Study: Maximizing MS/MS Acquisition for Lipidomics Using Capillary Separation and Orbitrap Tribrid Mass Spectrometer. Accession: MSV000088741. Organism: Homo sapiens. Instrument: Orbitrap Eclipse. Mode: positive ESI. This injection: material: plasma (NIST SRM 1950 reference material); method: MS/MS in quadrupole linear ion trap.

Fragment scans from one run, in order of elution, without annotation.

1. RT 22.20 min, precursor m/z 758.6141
(184.0930,100);(339.1941,13);(603.5540,21)

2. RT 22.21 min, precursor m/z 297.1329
(54.9341,50);(57.0460,73);(68.9250,31);(70.9830,21);(72.9581,28);(75.0670,8);(81.0100,36);(83.0230,28);(91.0061,19);(93.0301,15);(95.0110,13);(99.1310,6);(107.0340,8);(111.0310,14);(121.0581,11);(133.1340,24);(149.1580,7);(170.9440,8);(185.0760,7);(209.0550,6);(225.0690,37);(226.0410,18);(227.0240,100);(229.0390,20);(241.0641,18);(279.0570,12);(281.0130,16);(283.0340,35)

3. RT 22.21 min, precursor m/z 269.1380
(54.9660,34);(55.9480,7);(69.0290,8);(70.9850,33);(82.0090,5);(82.9720,6);(84.0850,7);(85.0200,12);(88.1120,7);(95.0540,6);(99.0140,100);(100.0280,56);(103.0250,7);(109.0840,9);(110.0540,4);(112.1141,6);(133.1611,7);(135.9531,4);(154.0380,5);(158.1590,13);(197.0890,4);(200.0541,9);(209.1121,7);(210.1010,13);(228.2240,12);(228.8721,4);(245.7561,5);(253.1990,6)

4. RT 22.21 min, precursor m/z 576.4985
(67.0500,8);(80.9461,19);(95.0860,29);(96.9371,6);(102.0780,9);(109.0920,18);(121.0620,7);(123.1290,22);(133.0570,5);(137.1371,13);(148.9400,7);(159.1971,5);(173.0020,10);(183.9310,25);(202.1161,8);(223.1441,6);(261.2160,11);(279.2270,81);(325.7811,6);(334.7041,7);(371.1490,6);(375.2550,6);(397.2800,5);(429.2601,5);(520.3301,5);(541.4221,12);(559.4450,44);(576.5050,100)

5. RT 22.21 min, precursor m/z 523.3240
(86.1030,6);(104.0490,61);(105.1030,21);(183.9940,100);(185.1101,27);(340.2150,5);(365.2070,5);(463.3481,27);(467.3660,6);(487.4701,4);(505.3521,24)

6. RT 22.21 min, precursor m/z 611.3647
(73.0270,7);(91.0620,4);(202.1681,4);(239.1660,6);(285.1060,4);(298.9250,9);(300.0320,9);(355.1130,25);(356.0580,40);(443.1131,6);(469.4870,7);(470.4930,20);(499.2931,100);(555.2870,34)

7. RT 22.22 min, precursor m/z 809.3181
(71.0791,7);(114.0650,13);(183.9690,100);(184.9940,20);(267.1610,6);(469.4190,7);(559.9620,5);(626.5731,4)

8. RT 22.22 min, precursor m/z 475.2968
(307.0960,16);(363.1050,47);(419.2021,100)

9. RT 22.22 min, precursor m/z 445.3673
(56.9690,30);(69.0830,30);(71.0430,28);(73.0301,27);(81.0900,20);(83.0790,39);(91.0810,23);(95.1060,24);(97.0561,21);(99.0460,100);(111.1500,23);(123.1040,21);(139.0901,81);(140.0520,25);(149.0160,31);(149.9970,21);(163.0760,23);(165.0470,36);(167.0300,25);(177.0890,20);(193.0311,20);(203.1181,51);(204.0871,56);(205.1391,25);(308.3000,45);(359.0120,38);(360.0400,98);(428.3900,35)

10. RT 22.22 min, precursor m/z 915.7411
(469.4200,56);(470.3960,100);(471.3971,61)

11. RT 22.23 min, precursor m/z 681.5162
(184.0020,100);(185.0000,44);(185.9590,33);(186.9971,7);(314.2520,7);(513.2791,6);(569.4000,5);(625.4290,6);(681.5060,24)

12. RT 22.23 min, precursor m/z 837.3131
(86.0710,26);(109.0640,41);(137.0331,17);(139.9871,39);(147.1940,14);(184.1410,100);(265.3340,18);(299.2650,15);(313.0190,11);(333.8650,10);(355.3031,17);(355.9260,16);(372.9440,10);(427.2010,13);(433.1701,31);(469.4030,35);(514.5050,18);(522.0880,21);(538.3980,14);(545.2920,22);(577.4580,13);(640.0670,15);(654.3431,12);(670.3410,13);(685.8060,11);(692.4050,11);(701.7811,16);(819.4750,11)

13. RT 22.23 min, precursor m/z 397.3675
(56.9590,44);(66.9320,28);(70.9870,37);(81.0840,19);(83.0730,16);(95.0641,100);(97.0810,14);(107.1310,9);(109.1101,41);(111.0860,20);(113.1391,15);(121.1181,11);(123.1100,22);(132.9700,12);(135.0520,10);(141.0831,23);(155.0040,22);(159.0170,14);(160.9860,9);(173.1500,15);(175.0380,12);(193.2131,13);(285.2071,10);(341.3590,9);(355.9611,11);(369.4111,13);(369.8660,8);(379.2740,9)

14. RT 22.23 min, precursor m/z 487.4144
(59.9800,17);(68.9830,10);(70.8860,13);(81.0480,13);(83.0220,13);(94.9280,10);(97.1290,15);(141.9140,14);(143.1130,10);(151.0680,24);(165.0881,85);(174.0851,11);(175.0910,13);(177.0210,15);(179.0510,14);(191.0831,18);(203.1220,59);(205.1410,14);(217.0770,14);(231.1210,10);(262.9280,11);(346.3560,100);(375.2080,54);(399.3801,18);(427.3660,38);(430.2131,12);(431.2440,79);(469.2500,16)

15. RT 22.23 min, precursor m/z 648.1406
(67.0360,28);(109.1170,52);(126.9880,6);(144.0300,10);(152.1251,13);(169.9861,25);(183.8741,23);(187.9390,9);(201.0971,6);(240.0811,5);(329.8550,8);(346.0880,5);(356.2231,8);(397.7761,5);(428.2251,7);(439.4661,7);(439.9191,5);(480.2391,8);(510.1500,6);(535.3181,17);(536.2271,48);(536.5730,31);(591.4000,14);(592.0220,6);(592.3990,100);(592.8301,17);(602.3940,11);(613.5491,6)

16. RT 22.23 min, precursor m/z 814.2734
(74.0911,5);(146.9101,7);(184.0430,100);(184.9291,4);(476.9970,5);(599.8240,10);(600.1730,21);(631.4631,11);(755.5411,4)

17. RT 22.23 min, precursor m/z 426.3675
(56.9940,67);(67.0460,18);(68.8861,19);(71.0321,84);(81.0730,32);(83.0810,17);(85.0630,73);(86.1011,23);(100.1321,14);(108.9740,25);(128.0110,20);(155.1370,76);(156.0440,28);(201.9660,16);(210.2111,15);(229.0180,100);(271.1420,75);(314.2281,38);(326.3590,41);(342.3020,15);(349.0480,17);(356.6530,14);(366.3331,27);(368.3140,18);(370.2260,25);(370.8530,19);(408.3741,18);(409.3201,22)

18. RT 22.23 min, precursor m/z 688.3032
(68.9791,8);(81.0990,4);(82.9781,8);(86.0620,7);(95.0350,21);(97.0160,8);(113.9370,5);(123.1481,9);(124.0810,5);(151.0340,4);(184.0540,100);(185.0400,17);(224.9330,7);(226.2300,4);(227.0690,4);(267.2751,5);(292.2130,58);(301.2120,6);(310.2810,28);(355.0370,5);(357.0820,13);(360.9860,8);(361.2950,5);(390.1880,15);(414.2800,7);(431.9861,5);(469.2390,5);(670.6121,5)

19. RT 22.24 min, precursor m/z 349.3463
(55.0360,30);(56.9530,71);(58.9040,9);(66.9370,24);(68.9940,78);(71.0191,32);(81.0670,65);(82.9960,87);(85.0560,32);(93.0720,9);(95.0450,89);(97.0861,92);(107.1010,10);(109.0001,43);(121.0281,33);(123.1060,45);(135.1051,30);(137.1060,24);(147.0540,48);(149.0370,38);(163.0641,29);(228.7970,11);(229.1460,12);(237.1010,8);(261.2930,9);(275.1500,8);(293.1041,17);(331.3420,100)

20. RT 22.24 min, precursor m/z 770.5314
(86.0670,4);(146.9320,6);(184.1021,18);(314.2870,100);(439.4970,4);(587.5300,24);(711.6000,8)

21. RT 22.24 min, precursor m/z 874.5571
(86.0680,12);(104.0451,56);(184.0910,32);(299.2970,5);(405.2250,13);(464.3621,100);(482.3351,12);(576.3350,23);(842.5911,4)

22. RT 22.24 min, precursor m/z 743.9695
(82.9890,12);(97.0340,9);(184.0380,73);(240.2441,20);(384.8900,16);(399.8680,14);(400.8671,15);(412.9990,24);(427.7940,22);(454.9630,23);(468.9171,12);(469.6680,42);(490.1330,46);(496.7760,21);(497.1480,23);(505.8121,12);(511.9110,79);(525.8751,18);(533.9110,13);(538.8060,56);(539.1351,21);(578.7460,13);(579.1050,10);(620.2761,12);(620.6381,31);(621.0280,100);(700.4031,10);(702.0410,10)

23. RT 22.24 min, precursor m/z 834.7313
(184.0750,55);(185.0161,5);(224.2480,7);(236.2811,89);(252.3010,7);(254.1921,10);(264.2250,100);(282.2880,15);(388.3011,10);(462.4460,7);(468.9041,4);(469.3470,71);(474.4650,24);(492.5490,84);(816.6460,10)

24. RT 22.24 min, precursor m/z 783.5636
(184.0650,100);(185.0870,31);(185.9660,18)

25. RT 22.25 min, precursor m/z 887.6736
(146.9801,5);(441.3670,100);(469.3810,11);(619.5740,15);(743.3701,7);(802.5360,6)

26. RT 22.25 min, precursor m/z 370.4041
(57.0621,77);(66.9730,8);(69.0790,25);(71.0340,25);(72.9390,12);(80.9791,11);(83.0471,13);(85.0570,39);(91.0451,8);(95.1280,9);(106.0720,10);(111.1531,81);(129.1510,13);(143.0520,9);(148.9771,100);(150.0600,49);(167.0050,61);(167.9921,51);(226.1240,9);(282.0650,17);(299.1251,38);(300.0270,86);(308.2671,34);(314.1451,24);(328.1841,35);(352.2870,10);(354.7810,12);(356.8080,92)

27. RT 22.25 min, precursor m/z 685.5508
(85.0571,4);(95.1070,7);(184.1000,12);(225.0771,7);(239.0290,6);(355.1861,5);(356.0681,5);(358.8740,8);(570.5970,100)

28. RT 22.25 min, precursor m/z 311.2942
(54.9180,5);(56.9151,22);(69.0240,15);(71.0250,10);(72.9781,22);(81.0291,7);(83.1141,11);(91.0950,17);(95.0330,7);(97.0881,13);(100.9590,4);(109.1211,6);(111.0881,8);(121.1570,4);(123.1370,6);(135.0151,4);(221.0340,82);(225.0000,51);(227.1190,6);(239.0251,100)

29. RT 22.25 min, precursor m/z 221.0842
(56.9820,6);(73.0470,18);(74.9580,6);(91.0001,18);(93.1120,7);(95.1330,4);(121.1071,5);(148.9261,100);(177.0871,7);(208.9290,9)

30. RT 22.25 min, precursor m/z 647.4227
(184.0490,19);(423.1820,4);(479.1760,17);(535.3881,65);(591.3870,100)

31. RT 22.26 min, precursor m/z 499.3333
(104.1180,4);(387.1080,21);(443.2891,100)

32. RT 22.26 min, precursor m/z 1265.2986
(97.0620,6);(112.0580,10);(154.0410,17);(179.2251,6);(196.2461,16);(266.0910,100);(283.2640,8);(327.1890,8);(429.2990,11);(436.3310,10);(490.0731,14);(534.0350,10);(608.9450,6);(622.0201,5);(624.1850,6);(640.6860,8);(643.3380,6);(650.4650,5);(744.3740,10);(751.2720,5);(787.6030,6);(803.2070,9);(884.5701,5);(896.7420,7);(928.8030,7);(958.1980,8);(1229.3950,6);(1240.9060,9)

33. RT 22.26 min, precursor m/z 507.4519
(88.0750,16);(122.9361,38);(142.1310,100);(201.9741,4);(242.9720,6);(258.9170,6);(271.0070,17);(315.3300,7);(411.0790,8);(451.2300,4);(489.5360,9)

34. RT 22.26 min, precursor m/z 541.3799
(341.3600,6);(373.1860,7);(429.2980,100);(485.3640,70)

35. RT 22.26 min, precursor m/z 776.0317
(68.9331,17);(83.0051,15);(85.9380,13);(184.0630,29);(355.2241,11);(356.7681,21);(384.9030,44);(400.7751,19);(425.7860,10);(426.8370,63);(441.8391,19);(442.8251,13);(468.8720,63);(476.0040,100);(483.8880,33);(510.9601,83);(514.8130,43);(520.0210,83);(525.9610,10);(526.8890,15);(542.9551,41);(552.9090,12);(565.0381,11);(578.9641,34);(592.0230,23);(606.0790,31);(715.9800,39);(758.4351,20)

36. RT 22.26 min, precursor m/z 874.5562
(86.1180,23);(87.0650,4);(104.1141,100);(184.0430,54);(185.1071,14);(299.2050,7);(405.1920,5);(406.3000,11);(407.2461,8);(464.3450,46);(465.3300,83);(465.9590,4);(466.2931,60);(482.2831,6);(483.2981,9);(484.3250,10);(576.4160,8);(577.3970,17);(578.3390,18);(599.6170,7);(693.5890,7);(844.5361,10);(858.5820,6)

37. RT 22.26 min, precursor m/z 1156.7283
(167.0301,7);(264.3200,100);(266.2520,11);(267.1490,5);(274.1180,19);(282.2610,14);(285.1771,6);(290.9441,6);(310.1640,4);(502.4080,5);(503.4561,11);(505.6111,8);(520.3430,9);(520.7701,8);(521.4320,15);(521.7380,8);(522.5490,36);(523.1200,5);(523.6990,9);(605.5940,4);(683.9050,5);(685.8071,5);(1074.8430,4)

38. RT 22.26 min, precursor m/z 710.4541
(184.0201,7);(216.1640,7);(340.1051,4);(535.3110,9);(558.7671,6);(591.3801,47);(647.4800,100)

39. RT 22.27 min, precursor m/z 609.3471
(104.0881,13);(184.0250,16);(240.0710,4);(314.3590,18);(497.2510,9);(553.3450,8);(592.3441,100)

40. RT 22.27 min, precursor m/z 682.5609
(184.0721,5);(236.2510,5);(252.2850,8);(264.2380,100);(282.3011,6);(502.5150,12);(504.5210,6);(520.4360,10)

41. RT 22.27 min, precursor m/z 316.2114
(54.9020,13);(56.9530,24);(69.0191,9);(71.0791,14);(81.0951,18);(85.0981,24);(91.0901,8);(92.0770,12);(93.0061,9);(97.0271,12);(102.1031,43);(121.1060,18);(122.0900,22);(123.0520,20);(129.1051,9);(139.0490,39);(140.0370,41);(148.9581,10);(149.8980,10);(158.9571,24);(176.0611,35);(186.0901,17);(203.1070,37);(203.9640,15);(216.1710,100);(226.9101,9);(253.1880,9);(260.0600,22)

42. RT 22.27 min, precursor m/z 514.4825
(71.1030,5);(73.9610,9);(85.1131,5);(88.0610,100);(97.0381,7);(100.0920,27);(107.0271,4);(123.0390,5);(161.1551,4);(384.7720,26);(385.2921,8);(399.9430,6);(401.2210,11);(401.8790,5);(402.3600,15);(407.4640,9);(426.5250,4);(427.2101,5);(457.1850,11);(457.4970,8);(458.3700,81);(464.5360,6);(479.3480,5);(485.2470,4);(496.4430,15)

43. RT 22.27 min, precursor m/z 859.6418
(184.0771,49);(185.1230,10);(413.2461,100);(469.3240,13);(599.3231,4);(599.6691,8);(859.6381,63)

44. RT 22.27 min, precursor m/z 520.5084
(74.0521,9);(86.0780,6);(102.1210,5);(104.1360,54);(165.1020,5);(184.0480,91);(252.2450,9);(264.3091,100);(282.2711,15);(383.2600,4);(429.4390,19);(502.4640,15)

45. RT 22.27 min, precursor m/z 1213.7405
(126.0440,11);(144.0110,6);(168.0071,8);(204.0500,15);(236.2470,5);(237.9650,4);(238.3011,7);(250.2630,100);(268.1421,9);(289.1631,5);(324.7920,4);(397.9661,5);(469.2901,5);(488.5950,8);(490.4661,6);(506.5790,37);(514.6210,6);(620.3880,4);(622.2800,7);(638.5910,8);(650.5910,4);(668.5540,8);(702.4000,4);(830.7740,6);(884.4580,6);(922.5020,7)

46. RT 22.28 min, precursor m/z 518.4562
(159.0260,100);(184.0170,8);(264.2531,4);(265.2461,9);(381.2780,91);(441.3571,5);(459.2761,32)

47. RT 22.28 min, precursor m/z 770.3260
(68.9640,5);(146.8471,4);(183.9600,23);(314.3290,100);(314.8770,6);(587.5101,12);(711.3610,7)

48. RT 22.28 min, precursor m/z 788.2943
(95.0960,7);(184.1171,23);(267.2180,100);(310.2881,31);(315.3210,4)

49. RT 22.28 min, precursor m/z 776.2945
(68.9700,9);(83.1030,8);(86.0410,19);(146.9970,16);(184.1210,96);(185.0130,16);(210.1821,8);(294.2440,7);(384.8360,12);(399.7010,8);(426.7280,12);(441.7111,9);(468.8900,18);(475.9750,100);(483.8090,8);(510.9980,27);(514.7420,12);(520.0480,83);(542.9970,15);(571.4640,12);(578.9260,10);(593.5071,54);(605.9890,13);(715.9891,12);(717.3690,17);(717.7700,9);(758.3301,26);(776.3000,11)

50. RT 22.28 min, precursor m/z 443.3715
(56.9680,9);(68.9080,17);(73.0370,19);(81.0360,7);(82.9900,5);(91.0610,20);(97.1091,6);(109.0520,6);(119.1381,7);(123.1610,10);(137.0350,7);(149.0410,36);(164.9930,15);(167.0010,28);(175.1530,6);(182.9871,6);(201.2350,8);(203.0600,26);(221.0461,60);(222.8320,5);(239.0551,100);(285.0990,15);(299.0220,38);(331.0911,22);(341.2640,14);(355.0920,17);(387.2700,88);(425.1600,7)

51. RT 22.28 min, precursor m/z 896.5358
(299.2661,8);(405.3080,4);(415.1920,16);(427.2510,55);(433.3330,100);(464.3470,10);(486.2780,9);(539.2490,25);(713.5790,23);(837.5231,91)
